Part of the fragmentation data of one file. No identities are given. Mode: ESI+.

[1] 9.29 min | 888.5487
184.0737 36
272.3404 8
390.1396 10
411.4458 10
504.0617 11
570.8339 9
578.1065 11
709.5104 100
768.5919 84
846.9031 10

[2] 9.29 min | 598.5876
59.0608 100
67.0591 4
164.9495 4
464.5609 5
528.6938 5

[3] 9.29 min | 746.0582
184.0735 100

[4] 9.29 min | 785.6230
184.0735 100
185.0772 6

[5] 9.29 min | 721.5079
59.0608 6
184.0734 100
185.0769 12

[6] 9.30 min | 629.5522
59.8794 19
79.8494 17
99.4291 18
106.4695 18
116.6100 18
272.3495 22
542.1962 22
629.5458 100

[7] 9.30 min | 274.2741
274.2742 100

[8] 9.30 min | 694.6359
59.0607 15
125.0279 10
127.1401 10
131.0582 10
223.8531 14
295.8942 11
309.2774 85
311.2945 100
542.6359 16
694.6409 75

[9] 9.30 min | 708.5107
57.9850 12
362.9416 15
397.2136 15
428.0040 15
495.2658 58
551.3254 91
607.3896 100
663.4482 57

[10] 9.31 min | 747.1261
86.0965 2
184.0735 100
185.0770 5

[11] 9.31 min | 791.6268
184.0734 100
185.0772 21
186.0792 18
191.0276 3
259.1620 3
358.1394 3

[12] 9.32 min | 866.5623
86.0960 11
184.0733 100
188.8657 10
273.8430 9
401.8062 10
456.9233 9
499.2721 10
709.5103 48
746.5049 36
768.5778 43

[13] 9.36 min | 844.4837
71.8993 3
94.9932 3
167.9797 4
657.5723 3
746.5067 100

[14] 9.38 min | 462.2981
87.9033 100
183.9341 91
256.1609 90
457.7319 98

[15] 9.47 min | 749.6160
86.0966 3
88.1122 21
120.9662 2
164.0081 9
184.0735 100
185.0771 40
186.0781 31
187.0804 3
707.4984 8
749.6077 3

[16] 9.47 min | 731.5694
121.1009 12
184.0735 78
235.7959 11
296.1989 12
339.2888 26
340.2931 100
341.2944 85
342.2983 50
391.2810 17
580.9613 14

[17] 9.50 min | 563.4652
71.0858 11
83.0857 9
101.8504 7
107.9359 8
121.8992 8
266.1565 8
500.1619 11
563.4649 100

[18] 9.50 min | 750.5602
88.1122 100
120.9663 11
164.0083 24
184.0740 5
441.2378 4
587.5385 5
609.5201 6
707.5001 26

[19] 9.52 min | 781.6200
76.9333 11
85.1040 10
405.0401 14
453.0883 13
598.5554 100
684.0353 15
722.5436 91
781.6138 51

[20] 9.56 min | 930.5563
95.8872 9
98.9365 10
142.0843 12
146.9821 35
161.0488 9
627.5340 21
740.7119 13
746.0124 10
751.5190 48
810.5955 100

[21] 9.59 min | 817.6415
184.0735 100
185.0770 27
186.0780 23
633.5823 16

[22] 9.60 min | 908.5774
86.0964 11
143.9237 9
146.9819 39
499.1546 9
605.5485 12
627.5403 63
654.3192 11
751.5283 56
810.5947 100
893.1065 11

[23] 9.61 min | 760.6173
86.0965 2
184.0735 100
185.0770 6

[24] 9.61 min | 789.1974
86.0965 2
184.0734 100
185.0769 6

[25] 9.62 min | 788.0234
184.0734 100

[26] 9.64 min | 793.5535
120.9659 24
164.0084 73
184.0734 36
185.0778 16
186.0786 22
630.5505 15
651.5309 9
652.5358 100
750.5115 32
793.5526 28

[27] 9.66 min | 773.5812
86.0964 2
184.0735 100
185.0773 10
341.3039 4
342.3089 7
343.3107 7
630.5530 4
631.5585 5
632.5610 18

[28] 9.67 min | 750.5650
88.1122 100
707.4924 8

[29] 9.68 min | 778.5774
110.0258 8
116.1435 100
184.0742 11
387.2876 34
389.3045 19
392.2935 12
511.6772 10

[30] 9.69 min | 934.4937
146.9819 5
179.9584 6
436.8531 4
529.3188 4
623.9323 5
656.8787 5
814.3886 5
814.5323 100
836.6182 9
890.8624 6

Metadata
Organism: Homo sapiens
Instrument: Thermo Q Exactive Orbitrap
Sample: strain: LNCaP AI; extract: butanol-methanol (1:1); material: LNCaP AI cells; method: positive polarity, reversed-phase C18; chromatography: Reversed phase; Acquity CSH C18 (100 x 2.1mm, 1.7um)
Project: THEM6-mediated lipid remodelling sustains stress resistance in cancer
